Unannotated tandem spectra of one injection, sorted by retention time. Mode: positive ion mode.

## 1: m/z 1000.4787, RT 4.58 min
[229.154] 100 | [230.158] 18 | [337.252] 13 | [352.104] 5 | [392.226] 11 | [462.270] 90 | [463.272] 27 | [464.277] 10 | [465.266] 6 | [480.174] 4 | [480.282] 51 | [481.276] 15 | [482.271] 7 | [489.303] 12 | [498.285] 38 | [499.298] 19 | [500.294] 5 | [516.292] 24 | [517.299] 10 | [517.345] 6

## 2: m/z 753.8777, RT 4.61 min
[86.091] 6 | [132.101] 5 | [136.079] 5 | [169.137] 7 | [187.107] 7 | [201.133] 8 | [203.132] 6 | [207.062] 5 | [217.079] 7 | [217.117] 100 | [218.122] 8 | [219.120] 4 | [229.146] 5 | [243.143] 4 | [245.129] 6 | [263.136] 4 | [301.182] 5 | [304.173] 4 | [330.200] 12 | [334.175] 7 | [359.117] 5 | [462.264] 17 | [468.307] 4 | [480.289] 8 | [508.281] 5 | [537.271] 4 | [554.239] 8 | [665.295] 4

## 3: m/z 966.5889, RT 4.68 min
[215.138] 42 | [216.141] 11 | [244.129] 11 | [244.164] 100 | [268.159] 11 | [314.207] 10 | [357.249] 34 | [358.249] 7 | [385.244] 21 | [386.240] 11 | [470.324] 15 | [471.336] 10 | [482.293] 8 | [495.288] 9 | [496.296] 7 | [513.303] 44 | [514.304] 13 | [570.320] 16 | [627.347] 11 | [628.373] 8 | [708.398] 12 | [726.413] 49 | [727.350] 7 | [727.418] 24 | [839.491] 45 | [840.502] 20 | [841.521] 13 | [966.588] 71

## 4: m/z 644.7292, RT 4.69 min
[86.097] 15 | [129.101] 8 | [173.131] 11 | [200.104] 20 | [201.128] 13 | [212.100] 38 | [214.117] 13 | [215.138] 13 | [226.153] 9 | [243.110] 9 | [244.162] 100 | [245.169] 11 | [296.199] 24 | [297.190] 10 | [314.211] 11 | [325.185] 29 | [327.199] 9 | [357.246] 30 | [385.237] 17 | [495.291] 10 | [513.297] 9 | [525.332] 9 | [546.836] 18 | [569.403] 9 | [627.341] 14 | [628.348] 10 | [640.426] 21 | [641.435] 13

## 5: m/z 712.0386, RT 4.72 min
[86.100] 13 | [120.084] 20 | [136.072] 13 | [185.163] 100 | [186.166] 12 | [187.148] 11 | [213.157] 58 | [216.098] 8 | [217.119] 8 | [219.146] 10 | [229.151] 11 | [247.143] 14 | [261.167] 10 | [277.222] 8 | [278.155] 8 | [296.199] 13 | [313.160] 8 | [314.205] 18 | [315.214] 8 | [320.150] 8 | [367.235] 12 | [369.156] 9 | [401.148] 8 | [466.158] 19 | [518.309] 9 | [560.316] 8 | [580.248] 8 | [705.691] 8

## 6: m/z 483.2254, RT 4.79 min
[110.074] 5 | [120.085] 7 | [123.079] 4 | [129.099] 6 | [136.075] 6 | [141.021] 8 | [151.076] 100 | [152.075] 6 | [175.075] 19 | [177.094] 5 | [191.107] 25 | [192.112] 6 | [197.129] 5 | [217.086] 14 | [247.094] 6 | [289.175] 8 | [307.197] 4

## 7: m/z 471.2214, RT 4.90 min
[84.083] 12 | [107.082] 11 | [110.073] 10 | [119.084] 8 | [120.082] 10 | [123.044] 100 | [124.043] 14 | [130.066] 7 | [130.088] 10 | [136.074] 10 | [137.059] 15 | [143.115] 7 | [147.014] 7 | [147.043] 62 | [147.079] 9 | [149.056] 7 | [163.074] 13 | [179.101] 10 | [200.161] 9 | [212.127] 8 | [217.050] 10 | [249.187] 16 | [277.180] 68 | [278.183] 11 | [301.184] 10 | [341.204] 7 | [343.194] 12 | [353.173] 13

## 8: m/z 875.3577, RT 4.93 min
[120.085] 13 | [164.045] 8 | [177.051] 47 | [178.058] 8 | [187.107] 11 | [207.064] 9 | [208.052] 10 | [217.082] 8 | [229.120] 10 | [291.131] 44 | [329.138] 9 | [330.120] 9 | [339.259] 12 | [351.111] 8 | [393.125] 10 | [401.170] 13 | [427.267] 7 | [428.261] 8 | [464.183] 8 | [464.284] 100 | [465.287] 25 | [466.285] 11 | [482.267] 8 | [584.273] 7 | [587.338] 7 | [593.192] 8 | [653.249] 7 | [681.296] 13

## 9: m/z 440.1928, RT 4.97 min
[110.073] 4 | [145.025] 12 | [146.030] 7 | [149.062] 4 | [177.054] 100 | [178.060] 8 | [201.122] 4 | [293.080] 4 | [325.106] 12 | [326.112] 7 | [351.089] 7

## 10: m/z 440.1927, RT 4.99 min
[145.026] 29 | [177.016] 5 | [177.054] 100 | [178.054] 13 | [308.064] 9 | [325.107] 7 | [335.195] 4 | [337.231] 13 | [338.234] 6 | [351.087] 10

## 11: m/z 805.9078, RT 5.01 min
[86.099] 5 | [118.085] 8 | [120.080] 11 | [129.103] 6 | [175.110] 24 | [186.086] 6 | [187.108] 7 | [232.125] 42 | [259.088] 5 | [285.150] 5 | [302.126] 5 | [303.161] 40 | [304.157] 9 | [330.123] 53 | [331.128] 8 | [362.181] 5 | [401.161] 100 | [402.164] 18 | [403.168] 5 | [416.238] 7 | [416.268] 5 | [417.252] 5 | [475.255] 5 | [500.232] 33 | [501.231] 11 | [569.253] 8 | [587.272] 9 | [716.312] 5

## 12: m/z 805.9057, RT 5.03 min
[120.082] 21 | [175.106] 12 | [186.088] 10 | [187.106] 15 | [192.060] 13 | [203.093] 9 | [215.099] 14 | [232.131] 43 | [233.133] 10 | [261.146] 11 | [303.167] 67 | [330.131] 56 | [331.134] 10 | [362.173] 26 | [363.178] 14 | [401.088] 10 | [401.168] 100 | [402.169] 33 | [416.254] 16 | [417.251] 10 | [425.205] 9 | [475.266] 13 | [500.242] 39 | [530.642] 10 | [532.270] 9 | [587.239] 10 | [587.290] 9 | [796.910] 9

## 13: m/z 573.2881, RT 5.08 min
[116.066] 11 | [120.078] 23 | [130.090] 8 | [147.108] 8 | [157.128] 9 | [159.076] 8 | [170.082] 8 | [172.091] 7 | [177.109] 6 | [185.086] 7 | [185.123] 12 | [188.059] 7 | [199.174] 10 | [209.142] 6 | [219.130] 8 | [263.136] 61 | [264.057] 7 | [264.136] 21 | [283.160] 100 | [284.165] 13 | [311.154] 76 | [312.155] 19 | [317.178] 7 | [457.237] 7 | [458.226] 37 | [459.230] 25 | [541.725] 6 | [573.283] 8

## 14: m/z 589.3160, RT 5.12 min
[110.062] 8 | [116.054] 8 | [116.075] 8 | [119.067] 10 | [130.072] 13 | [147.083] 7 | [156.112] 7 | [174.064] 8 | [174.099] 6 | [176.108] 16 | [191.143] 8 | [214.121] 7 | [220.052] 11 | [220.098] 100 | [221.076] 8 | [221.105] 19 | [222.067] 7 | [222.107] 9 | [227.173] 9 | [229.158] 16 | [260.187] 7 | [267.121] 8 | [267.170] 14 | [289.154] 7 | [289.191] 13 | [333.195] 8 | [361.177] 8 | [389.162] 7

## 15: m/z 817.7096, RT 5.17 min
[132.076] 8 | [136.072] 15 | [159.093] 13 | [173.126] 100 | [201.120] 86 | [202.120] 14 | [229.161] 6 | [244.095] 6 | [251.092] 11 | [316.143] 94 | [317.144] 20 | [318.164] 7 | [435.178] 9 | [451.208] 16 | [452.202] 7 | [452.228] 7 | [465.185] 8 | [479.181] 29 | [480.192] 16 | [637.260] 7 | [637.310] 8 | [638.270] 6 | [647.264] 9 | [651.257] 7 | [665.265] 13 | [665.313] 10 | [666.245] 6 | [766.303] 8

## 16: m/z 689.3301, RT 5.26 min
[111.069] 9 | [120.079] 11 | [126.020] 12 | [129.100] 27 | [136.073] 10 | [137.078] 11 | [146.056] 10 | [173.129] 9 | [174.053] 9 | [175.075] 8 | [183.105] 8 | [187.135] 9 | [192.063] 21 | [193.066] 14 | [199.152] 10 | [202.074] 8 | [208.051] 8 | [227.139] 14 | [227.168] 9 | [229.122] 11 | [239.163] 10 | [262.099] 9 | [262.115] 8 | [319.233] 24 | [337.243] 44 | [454.216] 9 | [462.251] 100 | [463.257] 39

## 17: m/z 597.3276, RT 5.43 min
[120.081] 8 | [143.114] 10 | [147.112] 4 | [157.127] 5 | [187.066] 13 | [210.092] 36 | [211.093] 7 | [213.142] 5 | [228.098] 5 | [238.086] 100 | [239.093] 13 | [242.148] 5 | [244.095] 9 | [245.134] 7 | [251.149] 5 | [256.096] 18 | [278.155] 5 | [279.156] 5 | [286.139] 7 | [295.175] 8 | [323.176] 21 | [324.179] 6 | [341.221] 6 | [343.204] 5 | [351.169] 16 | [367.158] 4 | [369.188] 7 | [391.235] 4

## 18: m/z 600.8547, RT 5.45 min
[86.096] 15 | [159.073] 14 | [187.073] 54 | [188.074] 16 | [238.079] 28 | [239.088] 16 | [242.147] 17 | [244.092] 100 | [258.103] 14 | [270.173] 30 | [278.151] 40 | [286.138] 16 | [311.171] 62 | [312.173] 16 | [329.180] 67 | [330.185] 16 | [339.164] 21 | [355.230] 30 | [357.177] 68 | [358.176] 21 | [391.241] 28 | [400.222] 26 | [410.199] 15 | [426.322] 15 | [428.213] 33 | [541.291] 17 | [547.325] 51 | [548.325] 18

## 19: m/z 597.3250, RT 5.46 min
[110.072] 14 | [129.100] 13 | [130.084] 14 | [157.099] 14 | [159.085] 13 | [173.132] 12 | [185.130] 23 | [187.071] 25 | [197.079] 99 | [198.083] 11 | [210.090] 44 | [217.136] 15 | [238.083] 100 | [239.087] 21 | [244.090] 47 | [245.128] 20 | [256.092] 20 | [270.176] 17 | [271.196] 11 | [278.157] 10 | [286.136] 11 | [311.175] 23 | [323.174] 43 | [351.166] 29 | [357.177] 26 | [391.234] 20 | [397.248] 11 | [490.300] 12

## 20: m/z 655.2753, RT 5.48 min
[120.079] 6 | [127.050] 3 | [130.064] 3 | [130.081] 2 | [132.077] 4 | [133.104] 3 | [151.079] 2 | [159.094] 4 | [165.090] 6 | [167.091] 3 | [170.058] 3 | [173.109] 3 | [177.055] 3 | [181.121] 2 | [183.115] 2 | [187.108] 4 | [191.104] 4 | [193.099] 3 | [199.148] 3 | [201.121] 5 | [215.142] 2 | [220.079] 3 | [229.120] 2 | [308.204] 3 | [326.697] 2 | [487.295] 2 | [569.611] 2 | [655.277] 100

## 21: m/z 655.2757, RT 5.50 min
[110.069] 11 | [129.103] 6 | [132.084] 8 | [159.094] 10 | [165.089] 9 | [173.127] 6 | [183.115] 8 | [185.085] 6 | [195.121] 8 | [197.132] 8 | [201.112] 8 | [203.120] 5 | [211.117] 7 | [213.054] 6 | [215.137] 6 | [229.118] 6 | [233.159] 5 | [235.122] 5 | [239.103] 5 | [258.143] 6 | [294.195] 5 | [297.071] 6 | [308.191] 6 | [316.093] 6 | [391.252] 5 | [411.209] 6 | [462.292] 6 | [655.276] 100

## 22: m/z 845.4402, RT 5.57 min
[86.099] 9 | [177.052] 7 | [184.105] 7 | [219.131] 100 | [221.132] 8 | [229.120] 8 | [230.110] 24 | [242.143] 9 | [247.114] 6 | [325.196] 6 | [327.101] 7 | [329.176] 27 | [330.175] 11 | [342.183] 8 | [343.196] 7 | [347.189] 47 | [348.185] 14 | [359.201] 13 | [442.262] 9 | [460.271] 14 | [461.275] 9 | [470.247] 28 | [475.264] 7 | [591.210] 7 | [688.368] 43 | [689.385] 11 | [690.370] 9 | [836.936] 9

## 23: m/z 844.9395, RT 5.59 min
[101.074] 11 | [115.086] 6 | [159.087] 7 | [185.162] 12 | [208.060] 7 | [213.101] 6 | [213.141] 6 | [219.132] 100 | [220.134] 21 | [278.114] 7 | [329.180] 39 | [330.163] 13 | [347.194] 48 | [348.193] 14 | [439.359] 6 | [443.259] 6 | [460.273] 8 | [470.238] 16 | [471.250] 7 | [571.281] 7 | [654.404] 7 | [670.384] 6 | [688.367] 35 | [689.368] 38 | [741.346] 7 | [825.684] 11 | [842.480] 8 | [844.951] 13

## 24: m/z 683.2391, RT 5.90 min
[120.083] 6 | [133.100] 8 | [144.052] 5 | [147.083] 5 | [159.113] 12 | [175.143] 5 | [197.125] 5 | [207.054] 7 | [225.100] 9 | [245.107] 5 | [255.107] 5 | [263.071] 5 | [269.074] 5 | [299.092] 6 | [299.138] 100 | [300.138] 17 | [301.144] 5 | [307.158] 5 | [365.250] 7 | [377.168] 5 | [379.092] 7 | [397.102] 14 | [398.124] 7 | [501.256] 5 | [598.239] 6 | [622.031] 26 | [623.034] 9 | [645.346] 5

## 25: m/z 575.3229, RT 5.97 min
[124.112] 5 | [172.115] 17 | [206.100] 15 | [229.151] 8 | [271.180] 100 | [272.179] 11 | [299.176] 47 | [300.177] 5 | [319.182] 16 | [320.188] 5 | [399.248] 17 | [400.262] 4

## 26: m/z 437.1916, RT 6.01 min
[84.073] 100 | [95.079] 73 | [120.072] 85 | [124.072] 84 | [128.019] 90 | [129.108] 65 | [130.069] 90 | [136.060] 67 | [147.082] 75 | [154.093] 70 | [154.166] 82 | [157.134] 69 | [159.049] 65 | [170.062] 73 | [178.106] 65 | [179.146] 85 | [181.088] 89 | [185.111] 78 | [190.996] 82 | [192.063] 66 | [225.109] 68 | [242.151] 75 | [258.219] 76 | [324.171] 70

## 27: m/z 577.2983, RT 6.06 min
[86.098] 13 | [107.083] 7 | [145.057] 6 | [149.130] 9 | [151.075] 100 | [152.075] 6 | [153.087] 6 | [175.074] 13 | [175.115] 6 | [177.168] 6 | [178.094] 7 | [179.095] 6 | [187.079] 8 | [191.106] 54 | [192.112] 8 | [193.119] 6 | [195.112] 6 | [205.119] 22 | [217.086] 31 | [242.087] 6 | [247.092] 11 | [291.093] 11 | [292.082] 10 | [367.355] 7 | [383.262] 11 | [384.246] 8 | [400.257] 6 | [466.286] 6

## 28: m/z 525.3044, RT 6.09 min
[84.080] 6 | [99.010] 6 | [123.118] 7 | [136.073] 11 | [140.070] 6 | [143.084] 10 | [143.120] 12 | [148.006] 6 | [156.054] 6 | [158.098] 6 | [161.130] 6 | [165.085] 5 | [167.059] 8 | [176.127] 6 | [184.036] 6 | [184.076] 100 | [185.081] 15 | [199.192] 12 | [205.107] 6 | [241.200] 5 | [269.159] 27 | [270.168] 13 | [298.164] 12 | [336.213] 6 | [387.221] 5 | [403.221] 7 | [473.285] 7 | [493.218] 6

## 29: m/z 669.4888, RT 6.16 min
[120.080] 2 | [135.118] 2 | [137.078] 2 | [152.105] 2 | [156.103] 1 | [159.093] 2 | [161.131] 2 | [165.088] 2 | [177.049] 2 | [198.125] 2 | [219.144] 2 | [242.080] 2 | [243.130] 2 | [245.190] 2 | [250.159] 2 | [268.154] 2 | [272.016] 1 | [272.157] 1 | [279.230] 2 | [344.212] 2 | [384.203] 2 | [394.212] 1 | [413.214] 1 | [440.317] 2 | [533.323] 2 | [551.360] 2 | [622.029] 3 | [669.490] 100

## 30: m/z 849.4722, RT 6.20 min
[129.099] 8 | [166.083] 10 | [229.150] 26 | [287.173] 39 | [288.188] 6 | [297.157] 8 | [299.125] 8 | [315.167] 53 | [316.168] 10 | [384.223] 24 | [410.235] 10 | [412.219] 19 | [413.217] 9 | [436.234] 11 | [438.239] 10 | [456.247] 14 | [462.231] 7 | [480.245] 100 | [481.247] 37 | [525.291] 11 | [541.344] 19 | [549.282] 6 | [551.304] 7 | [569.326] 10 | [621.337] 12 | [734.403] 24 | [735.414] 7 | [847.524] 7

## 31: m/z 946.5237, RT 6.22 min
[229.152] 47 | [263.135] 78 | [264.141] 22 | [315.168] 59 | [412.224] 39 | [428.258] 21 | [438.230] 25 | [456.251] 24 | [462.237] 48 | [463.239] 26 | [497.309] 17 | [525.295] 65 | [526.301] 17 | [541.340] 40 | [569.336] 26 | [570.332] 41 | [577.299] 80 | [578.299] 20 | [603.324] 30 | [640.367] 26 | [656.405] 16 | [666.385] 17 | [716.399] 52 | [717.392] 18 | [718.378] 21 | [831.460] 100 | [832.458] 51 | [946.537] 26

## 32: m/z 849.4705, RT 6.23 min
[116.076] 11 | [149.129] 10 | [185.128] 10 | [192.109] 11 | [229.156] 27 | [287.173] 24 | [299.135] 14 | [315.166] 32 | [316.163] 9 | [384.228] 12 | [410.244] 10 | [412.223] 22 | [428.258] 17 | [438.235] 10 | [456.190] 8 | [456.250] 15 | [480.247] 100 | [481.252] 60 | [516.300] 14 | [525.303] 16 | [541.349] 13 | [549.303] 14 | [569.329] 9 | [577.229] 8 | [593.342] 10 | [621.319] 18 | [734.392] 30 | [847.533] 15

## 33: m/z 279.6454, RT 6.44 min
[86.101] 9 | [91.056] 12 | [104.108] 58 | [107.087] 11 | [111.071] 7 | [112.988] 14 | [118.925] 7 | [125.000] 22 | [131.001] 22 | [136.934] 10 | [137.069] 8 | [149.011] 16 | [154.945] 8 | [162.949] 15 | [163.010] 6 | [167.027] 7 | [172.955] 17 | [177.127] 7 | [177.162] 6 | [184.073] 100 | [185.073] 7 | [190.960] 16 | [198.946] 8 | [208.914] 8 | [216.977] 36 | [228.945] 7 | [228.977] 21 | [258.027] 6

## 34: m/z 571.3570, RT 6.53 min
[86.097] 6 | [110.076] 4 | [124.999] 11 | [137.064] 6 | [161.047] 4 | [161.093] 7 | [184.071] 100 | [197.130] 5 | [203.186] 5 | [217.079] 14 | [247.095] 6 | [313.269] 5

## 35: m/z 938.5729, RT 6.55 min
[184.068] 5 | [282.279] 4 | [313.275] 74 | [314.275] 20 | [393.237] 11 | [436.284] 22 | [437.297] 5 | [454.294] 100 | [455.295] 14 | [456.295] 7

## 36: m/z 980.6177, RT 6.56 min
[184.072] 98 | [185.076] 15 | [313.270] 17 | [314.274] 5 | [436.289] 10 | [454.293] 31 | [455.294] 12 | [496.343] 100 | [497.352] 19 | [498.358] 5 | [518.321] 8

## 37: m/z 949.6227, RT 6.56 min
[184.072] 100 | [185.074] 4 | [496.343] 71 | [497.344] 16

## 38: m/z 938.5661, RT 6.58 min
[120.083] 5 | [184.073] 9 | [216.061] 10 | [282.271] 7 | [313.268] 62 | [314.272] 13 | [393.237] 4 | [394.235] 5 | [436.272] 29 | [454.284] 100 | [455.277] 20 | [476.252] 7

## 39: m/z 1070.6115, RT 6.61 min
[184.073] 7 | [184.102] 4 | [282.282] 5 | [313.273] 36 | [314.281] 5 | [436.279] 12 | [437.286] 5 | [454.289] 100 | [454.359] 10 | [455.286] 18 | [456.267] 5 | [496.349] 5 | [518.336] 4

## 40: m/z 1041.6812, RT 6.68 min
[104.109] 15 | [184.055] 4 | [184.074] 7 | [496.265] 5 | [496.338] 100 | [497.341] 26 | [498.357] 4 | [518.322] 24 | [519.312] 7 | [520.325] 5 | [546.353] 67 | [547.356] 21 | [1041.688] 21

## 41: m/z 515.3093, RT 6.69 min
[104.106] 48 | [146.979] 6 | [313.270] 8 | [459.242] 100

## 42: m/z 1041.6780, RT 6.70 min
[104.108] 18 | [105.107] 8 | [184.073] 10 | [184.097] 8 | [219.096] 6 | [288.118] 7 | [480.316] 6 | [496.340] 100 | [497.345] 51 | [498.349] 7 | [518.330] 32 | [519.274] 6 | [519.325] 16 | [520.338] 6 | [544.323] 7 | [546.350] 64 | [547.319] 6 | [547.362] 10 | [548.359] 7 | [568.347] 5 | [617.381] 5 | [985.622] 6 | [991.677] 8

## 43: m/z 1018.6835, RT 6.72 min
[104.108] 39 | [184.038] 9 | [184.075] 100 | [185.084] 7 | [258.114] 5 | [339.258] 5 | [438.302] 17 | [439.309] 8 | [440.294] 5 | [459.253] 4 | [478.322] 7 | [480.312] 8 | [482.321] 5 | [496.273] 14 | [496.339] 98 | [497.341] 27 | [498.350] 5 | [504.297] 5 | [518.324] 34 | [519.224] 6 | [519.333] 19 | [520.330] 8 | [522.287] 15 | [522.358] 81 | [523.364] 17 | [524.350] 9 | [1014.689] 10 | [1018.694] 17

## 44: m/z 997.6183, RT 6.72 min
[86.099] 6 | [104.106] 19 | [184.070] 62 | [185.072] 10 | [201.124] 6 | [285.133] 6 | [339.280] 8 | [459.240] 14 | [478.316] 6 | [479.310] 6 | [480.304] 8 | [481.311] 6 | [496.316] 58 | [497.343] 51 | [498.330] 28 | [499.344] 7 | [502.273] 7 | [518.243] 8 | [518.308] 100 | [519.257] 8 | [519.317] 36 | [520.345] 7 | [522.337] 53 | [523.359] 6 | [727.844] 6 | [868.470] 5 | [993.630] 7 | [993.719] 11

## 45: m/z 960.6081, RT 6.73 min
[184.072] 12 | [339.287] 44 | [340.293] 11 | [419.254] 5 | [462.299] 23 | [463.300] 8 | [480.307] 100 | [481.309] 26 | [522.354] 11

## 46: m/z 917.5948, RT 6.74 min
[216.056] 6 | [266.282] 4 | [308.289] 5 | [339.285] 50 | [340.288] 15 | [419.249] 5 | [420.274] 6 | [438.293] 65 | [439.295] 11 | [462.290] 24 | [463.295] 7 | [480.302] 100 | [481.303] 29 | [482.311] 6 | [544.330] 7

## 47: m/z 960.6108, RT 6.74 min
[184.072] 60 | [216.065] 6 | [308.289] 6 | [339.286] 53 | [340.288] 6 | [419.245] 6 | [438.293] 8 | [462.294] 20 | [480.226] 4 | [480.304] 100 | [481.305] 33 | [482.315] 10 | [496.331] 5 | [502.281] 5 | [522.346] 46 | [523.355] 16 | [524.351] 5

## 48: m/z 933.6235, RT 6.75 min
[104.106] 11 | [184.069] 18 | [478.333] 4 | [496.334] 100 | [497.337] 29

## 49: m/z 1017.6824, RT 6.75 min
[104.110] 7 | [155.019] 7 | [184.073] 9 | [198.041] 6 | [217.086] 6 | [245.152] 6 | [266.278] 12 | [284.291] 7 | [339.271] 8 | [364.273] 8 | [420.267] 10 | [420.316] 9 | [438.295] 100 | [439.262] 6 | [439.299] 41 | [479.548] 6 | [480.316] 8 | [496.336] 21 | [497.356] 6 | [519.315] 6 | [522.366] 25 | [523.373] 8 | [540.374] 6 | [545.213] 7 | [581.418] 6 | [686.218] 6 | [725.570] 7 | [753.362] 6

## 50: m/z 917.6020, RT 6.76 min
[142.028] 4 | [155.010] 6 | [216.060] 7 | [284.302] 5 | [339.248] 10 | [339.289] 33 | [340.292] 16 | [419.239] 7 | [420.286] 5 | [438.302] 57 | [439.300] 10 | [462.257] 5 | [462.302] 25 | [463.302] 8 | [480.311] 100 | [481.280] 11 | [481.323] 19 | [544.346] 5

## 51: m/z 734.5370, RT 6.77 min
[154.997] 6 | [184.064] 23 | [198.046] 5 | [266.271] 37 | [266.321] 9 | [267.276] 10 | [284.281] 28 | [285.303] 4 | [364.236] 10 | [395.234] 6 | [420.276] 17 | [421.260] 8 | [438.214] 8 | [438.281] 100 | [439.285] 28 | [440.290] 8

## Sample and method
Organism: Mus musculus
Mass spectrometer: maXis
Method: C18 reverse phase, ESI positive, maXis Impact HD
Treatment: gavage of Tyrosocholic acid
Material: caecum
Background: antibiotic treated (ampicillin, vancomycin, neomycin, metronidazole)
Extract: methanol-water (7:3)
Health: healthy
Study: Antibiotic Mice All Tissue
Accession: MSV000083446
